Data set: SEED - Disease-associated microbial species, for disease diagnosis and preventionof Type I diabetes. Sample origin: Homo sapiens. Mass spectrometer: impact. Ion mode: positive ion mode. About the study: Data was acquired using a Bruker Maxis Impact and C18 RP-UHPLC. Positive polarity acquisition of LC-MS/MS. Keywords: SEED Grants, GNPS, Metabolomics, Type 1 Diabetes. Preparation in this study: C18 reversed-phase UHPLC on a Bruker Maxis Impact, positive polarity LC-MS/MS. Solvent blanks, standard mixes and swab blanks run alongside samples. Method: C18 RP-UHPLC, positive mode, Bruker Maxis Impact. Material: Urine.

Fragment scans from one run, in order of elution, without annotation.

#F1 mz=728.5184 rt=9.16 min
117.0946 (5), 175.1379 (7), 186.1320 (6), 447.3025 (6), 505.3494 (6), 599.4380 (6), 724.4860 (6), 724.9868 (43), 725.4238 (8), 725.5118 (73), 725.8527 (58), 725.9903 (12), 726.1865 (43), 726.5201 (27), 726.8494 (10), 728.5183 (999)

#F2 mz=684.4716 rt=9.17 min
87.0467 (16), 337.1108 (26), 338.1162 (22), 365.1508 (48), 366.1503 (62), 367.1523 (31), 505.3486 (12), 563.3813 (13), 661.4728 (49), 661.9695 (43), 662.4770 (18), 680.4494 (14), 680.9628 (189), 681.4617 (146), 681.9487 (34), 682.4575 (26), 682.4877 (26), 684.4736 (999)

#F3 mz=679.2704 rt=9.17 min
337.1140 (438), 338.1181 (117), 365.1464 (999), 366.1507 (258), 367.1537 (26), 661.4655 (24), 676.4731 (23), 676.5267 (27), 677.4753 (116)

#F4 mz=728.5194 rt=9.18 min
117.0939 (5), 389.2620 (7), 447.3048 (7), 505.3480 (6), 563.3918 (6), 724.9883 (24), 725.5141 (44), 725.8533 (41), 726.1859 (34), 726.5238 (20), 726.8550 (5), 728.5193 (999)

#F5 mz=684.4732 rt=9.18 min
337.1173 (20), 338.1171 (21), 339.1227 (14), 365.1445 (46), 366.1502 (54), 367.1557 (41), 368.1561 (13), 505.3421 (11), 661.4711 (42), 661.9788 (32), 680.4625 (14), 680.9628 (177), 681.4666 (162), 681.9681 (43), 682.4822 (34), 682.5821 (12), 682.9681 (11), 684.4738 (999)

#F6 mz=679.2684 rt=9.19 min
337.1143 (427), 338.1170 (116), 365.1466 (999), 366.1498 (275), 367.1455 (21), 661.4771 (20), 676.4661 (39), 677.4163 (28), 677.4760 (105)

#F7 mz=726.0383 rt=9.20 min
117.0944 (125), 175.1376 (156), 186.1303 (94), 233.1845 (95), 331.2187 (74), 337.1144 (164), 389.2615 (192), 447.3054 (174), 505.3461 (144), 563.3914 (139), 599.4439 (80), 621.4333 (118), 667.3455 (77), 679.4745 (102), 723.4144 (375), 723.5189 (150), 724.4197 (264), 724.4865 (999)

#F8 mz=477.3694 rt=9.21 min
462.4263 (32), 475.3098 (16), 475.3482 (22), 477.3684 (999)

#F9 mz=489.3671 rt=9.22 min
90.9790 (43), 158.9709 (39), 233.0907 (43), 233.1220 (999), 234.1240 (212), 235.1386 (93), 240.9254 (69), 280.9224 (36), 487.3728 (468), 487.8603 (43), 489.3697 (288)

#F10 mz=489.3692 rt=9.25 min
158.9685 (81), 233.1223 (999), 234.1250 (159), 235.1383 (88), 240.9273 (162), 251.1341 (52), 330.8961 (60), 361.2008 (167), 362.2008 (52), 417.2642 (76), 473.3246 (45), 487.3735 (771), 489.3679 (305)

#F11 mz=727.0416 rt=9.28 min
117.0936 (89), 337.1136 (242), 338.1151 (52), 389.2603 (71), 447.3051 (86), 505.3478 (76), 563.3935 (96), 621.4303 (68), 679.4779 (60), 691.4768 (41), 723.4099 (225), 723.5101 (58), 724.4116 (177), 724.4785 (75), 724.5173 (61), 724.9863 (40), 725.4206 (105), 725.5165 (999)

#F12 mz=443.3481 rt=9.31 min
179.0719 (55), 389.1828 (64), 443.3463 (999)

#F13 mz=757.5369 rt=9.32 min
117.0947 (9), 186.1298 (14), 233.1788 (7), 337.1165 (13), 365.1482 (14), 445.2484 (19), 621.4422 (8), 679.4674 (12), 728.0186 (9), 728.5180 (30), 729.0204 (21), 737.5334 (7), 754.0054 (29), 754.5291 (71), 755.0165 (10), 755.5277 (39), 755.5836 (33), 757.5400 (999)

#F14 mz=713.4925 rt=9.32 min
158.9707 (12), 200.1283 (13), 226.9562 (10), 330.8968 (14), 366.1582 (12), 399.2253 (15), 447.3012 (18), 490.8309 (11), 621.4410 (13), 690.4901 (33), 690.9908 (35), 691.4859 (20), 709.9794 (24), 710.4401 (62), 710.9827 (15), 711.4956 (55), 711.5613 (40), 713.4946 (999)

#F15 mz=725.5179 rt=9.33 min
117.0943 (31), 337.1114 (82), 389.2637 (27), 447.3044 (26), 467.3230 (29), 496.8395 (23), 593.3426 (22), 611.2807 (28), 621.3419 (37), 621.4326 (28), 667.3396 (107), 668.3489 (50), 722.4434 (23), 722.5110 (40), 723.4114 (733), 723.4852 (72), 723.5458 (67), 725.5179 (999)

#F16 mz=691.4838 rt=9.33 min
183.1061 (35), 216.9302 (67), 226.9576 (154), 337.1151 (92), 687.9682 (45), 688.1420 (62), 688.4623 (204), 688.5131 (121), 689.4802 (337), 689.5284 (268), 689.9817 (90), 691.4821 (999)

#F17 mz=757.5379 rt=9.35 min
215.1504 (6), 389.2658 (7), 445.2440 (9), 447.3005 (6), 448.3073 (5), 505.3475 (6), 563.3898 (9), 621.4348 (7), 679.4773 (9), 754.0121 (10), 754.5245 (23), 754.5878 (6), 755.5358 (15), 755.5759 (14), 757.5394 (999)

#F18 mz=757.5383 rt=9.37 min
117.0938 (6), 175.1380 (5), 389.2615 (6), 447.3051 (9), 505.3476 (9), 563.3936 (5), 621.4319 (6), 679.4756 (5), 754.5142 (5), 755.5762 (6), 757.5393 (999)

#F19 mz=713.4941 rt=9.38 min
87.0470 (9), 117.0928 (15), 262.2616 (33), 313.2036 (12), 399.2135 (11), 409.2910 (12), 447.3046 (11), 505.3507 (16), 516.4901 (9), 690.4888 (52), 690.9915 (19), 691.4966 (9), 709.9811 (25), 710.4937 (25), 710.5576 (16), 711.0024 (9), 711.5440 (41), 713.4932 (999)

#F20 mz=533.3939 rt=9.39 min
90.9787 (7), 249.1120 (12), 337.1104 (10), 530.4311 (7), 530.5219 (14), 531.3947 (117), 531.8873 (7), 533.3943 (999)

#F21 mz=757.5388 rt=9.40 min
117.0941 (5), 175.1388 (5), 389.2580 (5), 447.3032 (8), 505.3481 (6), 563.3904 (7), 621.4316 (5), 757.5389 (999)

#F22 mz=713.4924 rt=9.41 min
262.2602 (117), 263.2639 (21), 337.1146 (28), 413.2953 (39), 516.4926 (34), 534.5015 (21), 677.4824 (21), 690.4775 (24), 690.9912 (33), 691.4966 (21), 694.4664 (22), 709.9793 (51), 710.4301 (31), 710.4894 (41), 710.5416 (64), 711.4738 (45), 711.5605 (67), 713.4920 (999)

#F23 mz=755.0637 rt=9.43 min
117.0940 (440), 157.1086 (444), 175.1370 (423), 186.1300 (593), 215.1515 (352), 233.1802 (371), 331.2176 (448), 389.2624 (759), 447.3042 (811), 505.3512 (999), 563.3897 (938), 621.4335 (900), 622.4359 (343), 679.4769 (601), 751.5339 (414), 752.5333 (436), 753.5087 (657), 753.5576 (477)

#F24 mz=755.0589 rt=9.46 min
117.0944 (611), 157.1076 (341), 175.1375 (533), 215.1501 (301), 337.1125 (334), 389.2620 (652), 447.3042 (918), 505.3454 (999), 563.3883 (599), 564.3912 (350), 621.4326 (627), 679.4774 (620), 680.4818 (366), 737.5213 (491), 751.5299 (668), 752.5078 (613), 752.9988 (316), 753.5084 (468)

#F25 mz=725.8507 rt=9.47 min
397.2960 (12), 409.2752 (19), 438.2969 (24), 467.3216 (25), 467.8270 (26), 496.3416 (16), 533.3947 (14), 534.3914 (12), 657.4586 (30), 679.4830 (12), 680.4778 (13), 722.5092 (161), 723.2318 (12), 723.3962 (17), 723.5095 (110), 724.0308 (13), 724.1389 (12), 725.8502 (999)

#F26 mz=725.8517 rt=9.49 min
226.9556 (13), 337.1131 (13), 389.2595 (21), 409.2726 (12), 438.2951 (18), 447.3100 (15), 467.3165 (23), 467.8285 (11), 496.8376 (11), 505.3495 (12), 621.4276 (13), 657.4572 (21), 659.4509 (12), 679.4838 (12), 722.5043 (104), 723.4564 (21), 723.5106 (92), 725.8515 (999)

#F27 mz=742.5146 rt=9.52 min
175.1374 (10), 226.9581 (20), 337.1126 (9), 389.2603 (13), 438.8040 (9), 447.3051 (22), 505.3589 (13), 671.4975 (11), 719.5096 (33), 720.0092 (23), 725.5092 (13), 725.8524 (9), 737.5237 (13), 738.5392 (12), 739.5910 (41), 740.5248 (25), 740.5877 (28), 742.5145 (999)

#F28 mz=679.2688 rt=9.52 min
337.1137 (465), 338.1171 (115), 365.1465 (999), 366.1479 (187), 367.1484 (23), 676.4973 (30), 677.4811 (128)

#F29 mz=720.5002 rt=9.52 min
117.0939 (138), 365.1516 (157), 371.2579 (119), 380.2602 (209), 409.2749 (120), 438.3003 (174), 447.3020 (148), 467.3191 (147), 496.3395 (115), 525.3681 (154), 558.8152 (137), 583.4095 (126), 583.9104 (104), 717.5099 (716), 717.8320 (187), 718.1582 (121), 718.5032 (443), 720.5049 (999)

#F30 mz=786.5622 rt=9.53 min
117.0939 (11), 157.1259 (7), 186.1300 (8), 337.1145 (6), 365.1460 (14), 447.3043 (13), 505.3498 (8), 563.3931 (7), 621.4257 (6), 757.5419 (10), 758.0386 (5), 783.6116 (24), 784.5685 (10), 784.6183 (17), 786.5605 (999)

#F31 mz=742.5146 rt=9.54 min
87.0459 (10), 226.9568 (12), 265.9654 (11), 337.1129 (26), 389.2664 (9), 447.3021 (12), 505.3533 (9), 679.4753 (10), 719.5148 (24), 720.0192 (14), 720.5164 (20), 725.5262 (16), 739.5170 (22), 739.5877 (53), 740.5035 (22), 740.5900 (25), 740.8901 (8), 742.5141 (999)

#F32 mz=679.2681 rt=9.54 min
337.1138 (463), 338.1170 (112), 365.1459 (999), 366.1484 (211), 367.1533 (32), 677.4858 (94)

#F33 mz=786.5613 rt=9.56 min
117.0939 (7), 337.1144 (8), 365.1467 (6), 389.2632 (6), 447.3076 (8), 505.3493 (9), 563.3887 (8), 621.4344 (7), 783.5598 (6), 783.6158 (8), 784.6199 (6), 786.5607 (999)

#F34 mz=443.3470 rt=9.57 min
315.1105 (34), 389.1833 (74), 441.3261 (54), 443.3466 (999)

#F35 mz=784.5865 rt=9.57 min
117.0933 (777), 157.1078 (305), 157.1277 (346), 175.1372 (421), 186.1292 (371), 233.1823 (481), 337.1134 (450), 365.1490 (575), 389.2613 (626), 447.3065 (833), 471.3225 (378), 505.3495 (999), 563.3945 (934), 621.4313 (703), 679.4773 (646), 737.5209 (464), 781.5411 (609), 782.5512 (316)

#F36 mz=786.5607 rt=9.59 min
389.2614 (6), 447.3033 (8), 505.3479 (7), 563.3914 (7), 621.4352 (6), 679.4800 (5), 783.6136 (6), 786.5607 (999)

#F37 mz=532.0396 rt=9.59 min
261.1521 (40), 275.1643 (99), 389.2636 (34), 529.3884 (48), 529.5330 (48), 530.3847 (46), 532.0400 (999)

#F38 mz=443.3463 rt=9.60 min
158.9701 (38), 179.0761 (41), 240.9259 (37), 315.1090 (49), 333.1142 (39), 389.1877 (49), 441.2862 (48), 441.3289 (120), 443.3470 (999)

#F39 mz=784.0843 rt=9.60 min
117.0945 (660), 157.1071 (476), 157.1261 (332), 175.1384 (493), 186.1292 (621), 233.1806 (496), 365.1443 (460), 389.2599 (630), 447.3056 (850), 448.3076 (347), 505.3450 (999), 506.3553 (358), 563.3868 (922), 621.4328 (720), 679.4774 (673), 737.5256 (357), 781.5403 (307), 781.5922 (351)

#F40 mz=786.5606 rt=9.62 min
447.3032 (7), 505.3473 (7), 563.3889 (7), 621.4346 (5), 786.5607 (999)

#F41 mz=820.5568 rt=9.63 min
786.5615 (999), 787.0619 (922), 787.5634 (539), 788.0645 (191), 788.5708 (44), 817.5726 (31)

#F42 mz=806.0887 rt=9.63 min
117.0934 (404), 175.1368 (280), 186.1298 (180), 215.1520 (139), 233.1824 (208), 331.2220 (143), 389.2638 (331), 447.3036 (374), 505.3458 (376), 563.3929 (274), 621.4319 (252), 679.4772 (260), 737.5172 (195), 802.9081 (709), 803.2438 (999), 803.5759 (778), 803.9120 (375), 804.2437 (147)

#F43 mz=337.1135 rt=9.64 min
335.1945 (195), 337.1137 (999)

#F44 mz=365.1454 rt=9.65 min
90.9793 (277), 158.9681 (187), 163.0811 (36), 184.8947 (33), 226.9572 (80), 243.1050 (94), 300.8931 (34), 365.1466 (999)

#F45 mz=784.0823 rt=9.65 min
117.0938 (592), 157.1102 (389), 175.1376 (433), 186.1288 (532), 215.1516 (329), 233.1832 (306), 331.2177 (242), 365.1450 (272), 389.2612 (999), 447.3038 (817), 505.3477 (939), 506.3484 (263), 563.3885 (960), 621.4323 (589), 622.4431 (262), 679.4748 (628), 737.5167 (467), 781.5363 (350)

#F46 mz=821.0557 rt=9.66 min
505.3998 (26), 785.5543 (23), 786.0496 (35), 786.5601 (999), 787.0617 (764), 787.5637 (321), 788.0651 (144), 788.5657 (52), 802.9078 (23), 817.5875 (21), 818.5633 (22)

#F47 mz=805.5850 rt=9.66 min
117.0943 (351), 157.1079 (183), 175.1380 (279), 186.1285 (278), 233.1819 (149), 331.2154 (118), 389.2616 (339), 447.3038 (392), 505.3505 (320), 563.3917 (189), 621.4319 (288), 679.4759 (193), 737.5244 (214), 795.5696 (114), 802.9072 (906), 803.2471 (932), 803.5785 (999), 803.9073 (406)

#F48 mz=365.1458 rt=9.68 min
90.9787 (263), 158.9690 (205), 226.9576 (118), 243.1105 (78), 365.1466 (999)

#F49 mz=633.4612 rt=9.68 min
90.9804 (25), 158.9682 (140), 211.1005 (188), 212.1033 (38), 226.9576 (272), 235.0984 (31), 347.0998 (20), 347.1586 (31), 362.9379 (36), 445.3581 (91), 446.3622 (23), 629.9440 (21), 630.4205 (32), 630.4634 (49), 630.5164 (38), 631.4333 (137), 631.4712 (129), 633.4615 (999)

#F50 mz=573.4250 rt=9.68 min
291.1681 (28), 315.1668 (97), 317.1810 (999), 318.1836 (228), 319.1956 (183), 322.8794 (31), 337.1118 (31), 340.8883 (34), 365.1424 (59), 570.4650 (34), 571.3979 (61), 571.4415 (44), 573.4254 (439)

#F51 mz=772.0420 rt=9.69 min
117.0929 (34), 175.1386 (29), 226.9585 (112), 233.1809 (38), 362.9358 (32), 389.2623 (47), 447.2999 (36), 505.3482 (30), 563.3929 (29), 621.4312 (26), 679.4717 (24), 725.5224 (24), 769.4504 (63), 769.5255 (27), 769.9528 (69), 770.4484 (50), 770.5188 (28), 772.0380 (999)

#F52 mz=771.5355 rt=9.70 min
87.0461 (12), 226.9578 (54), 362.9368 (12), 389.2593 (14), 414.3123 (12), 447.2994 (13), 505.3455 (12), 563.3909 (20), 621.4306 (13), 725.8579 (13), 748.5312 (18), 749.0279 (17), 756.2549 (14), 769.4538 (36), 769.5557 (20), 769.6009 (21), 769.9449 (27), 771.5371 (999)

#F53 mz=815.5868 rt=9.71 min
117.0940 (12), 158.9688 (11), 365.1491 (11), 505.3505 (18), 563.3875 (12), 679.4733 (11), 737.5192 (12), 785.5466 (11), 786.0516 (18), 786.5640 (222), 787.0635 (147), 787.5667 (17), 795.5698 (13), 812.5883 (18), 813.4794 (42), 813.5642 (35), 813.9793 (25), 815.5825 (999)

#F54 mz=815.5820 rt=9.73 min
117.0947 (7), 175.1385 (6), 226.9596 (5), 365.1403 (5), 389.2678 (6), 447.3058 (11), 505.3418 (7), 505.3955 (6), 563.3936 (9), 621.4351 (7), 679.4771 (6), 786.5602 (32), 787.0631 (24), 795.5564 (7), 813.4790 (15), 813.6208 (12), 813.9771 (9), 815.5815 (999)

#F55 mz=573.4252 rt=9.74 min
90.9796 (58), 233.1184 (76), 291.1282 (62), 315.1652 (283), 317.1378 (102), 317.1807 (999), 318.1821 (189), 319.1943 (422), 337.1139 (77), 365.1446 (72), 383.3438 (64), 411.3736 (82), 460.8203 (52), 517.3974 (51), 551.7233 (58), 552.0633 (53), 571.4092 (330), 573.4220 (622)

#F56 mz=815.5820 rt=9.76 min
117.0951 (10), 157.1079 (5), 337.1158 (5), 389.2614 (7), 447.3037 (5), 505.3476 (8), 563.3906 (6), 621.4324 (6), 815.5828 (999)

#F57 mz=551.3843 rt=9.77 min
90.9791 (25), 158.9679 (22), 240.9245 (21), 265.1473 (48), 534.4916 (18), 548.4142 (48), 549.4240 (91), 549.4987 (26), 551.3863 (999)

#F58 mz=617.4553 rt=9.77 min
158.9723 (16), 216.9301 (20), 331.1592 (54), 333.1773 (214), 334.1819 (42), 393.9815 (19), 476.0009 (25), 478.0196 (20), 540.0212 (64), 558.0229 (18), 614.4226 (24), 614.7586 (46), 615.1002 (31), 615.3565 (19), 615.4395 (184), 615.7604 (16), 615.9500 (30), 617.4546 (999)

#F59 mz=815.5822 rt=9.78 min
117.0945 (5), 337.1127 (8), 389.2594 (5), 447.3035 (7), 505.3491 (8), 563.3902 (7), 621.4327 (6), 679.4778 (6), 815.5820 (999)

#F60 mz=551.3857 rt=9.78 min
158.9675 (11), 265.1522 (25), 338.1179 (11), 447.3100 (12), 548.4206 (31), 548.5005 (14), 549.4349 (39), 549.4904 (25), 551.3845 (999)

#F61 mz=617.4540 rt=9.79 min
218.9211 (23), 226.9584 (21), 315.1654 (23), 331.1611 (79), 333.1307 (20), 333.1772 (352), 334.1785 (60), 335.1873 (36), 478.0027 (38), 540.0167 (60), 558.0364 (38), 614.4195 (23), 614.4650 (28), 614.7569 (50), 615.1017 (25), 615.4355 (223), 615.9467 (37), 617.4544 (999)

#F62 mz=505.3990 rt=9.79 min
184.8936 (71), 252.8847 (53), 488.4383 (32), 502.3823 (60), 503.3700 (129), 505.4003 (999)

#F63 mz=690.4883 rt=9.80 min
158.9722 (48), 216.9268 (43), 226.9525 (117), 267.1286 (38), 403.2249 (28), 552.5451 (36), 623.4327 (29), 625.4467 (58), 687.5054 (158), 688.4960 (89), 690.4903 (999)

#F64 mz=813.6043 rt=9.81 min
117.0947 (571), 157.1076 (340), 157.1256 (285), 175.1386 (412), 186.1295 (469), 233.1816 (253), 337.1116 (604), 389.2595 (574), 447.3021 (842), 448.3061 (245), 505.3466 (999), 563.3901 (893), 621.4322 (871), 622.4350 (244), 679.4747 (727), 680.4793 (315), 737.5173 (514), 795.5648 (401)

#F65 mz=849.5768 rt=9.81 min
814.5776 (20), 815.5820 (999), 816.0826 (862), 816.5845 (512), 817.0870 (171), 817.5906 (66)

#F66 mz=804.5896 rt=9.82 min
117.0944 (182), 175.1365 (134), 186.1296 (101), 233.1783 (106), 389.2644 (200), 447.3026 (215), 505.3441 (202), 563.3898 (142), 621.4343 (191), 679.4745 (134), 737.5173 (153), 800.5663 (128), 801.0596 (301), 801.5679 (358), 802.0652 (149), 802.5793 (156), 802.9066 (999), 804.5831 (127)

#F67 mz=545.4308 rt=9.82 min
117.0951 (24), 175.1383 (35), 254.1228 (64), 259.1406 (26), 261.0923 (23), 261.1532 (999), 262.1560 (219), 313.2095 (23), 337.1147 (62), 351.2369 (23), 389.2591 (24), 389.3127 (27), 390.3119 (23), 438.7997 (29), 447.2989 (38), 543.4100 (37), 543.5359 (43), 545.4300 (608)

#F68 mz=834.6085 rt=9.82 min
115.0785 (307), 117.0935 (999), 157.1085 (476), 175.1375 (551), 186.1296 (639), 226.9567 (370), 233.1809 (367), 331.2211 (280), 389.2613 (642), 447.3047 (857), 505.3465 (720), 506.3477 (314), 563.3883 (618), 621.4330 (606), 679.4755 (559), 680.4776 (312), 737.5198 (356), 795.5648 (434)

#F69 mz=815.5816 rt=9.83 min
389.2606 (5), 447.3055 (7), 505.3462 (6), 563.3896 (6), 621.4344 (6), 679.4760 (6), 815.5820 (999)

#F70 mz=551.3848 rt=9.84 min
389.2578 (9), 447.2864 (6), 505.3445 (13), 548.4538 (7), 549.3911 (8), 549.4284 (23), 549.4968 (12), 551.3848 (999)

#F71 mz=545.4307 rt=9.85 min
254.1255 (31), 261.1532 (999), 262.1570 (186), 263.1541 (26), 313.2096 (25), 389.2621 (31), 409.2728 (21), 543.4179 (35), 543.5375 (42), 545.4328 (504)

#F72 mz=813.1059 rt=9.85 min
117.0936 (611), 157.1068 (409), 157.1269 (456), 175.1369 (439), 186.1283 (448), 233.1807 (428), 389.2623 (930), 447.3048 (972), 505.3490 (917), 506.3507 (293), 563.3921 (899), 564.3983 (282), 621.4324 (999), 679.4742 (806), 680.4763 (285), 737.5218 (566), 795.5618 (393), 811.5509 (274)

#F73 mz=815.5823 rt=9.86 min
447.3024 (6), 505.3493 (7), 563.3904 (5), 621.4325 (6), 815.5820 (999)

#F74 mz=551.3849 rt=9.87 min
313.2084 (6), 389.2698 (9), 409.2848 (7), 447.3037 (6), 505.3492 (8), 548.4273 (9), 548.4642 (13), 549.4252 (13), 549.4863 (10), 551.3848 (999)
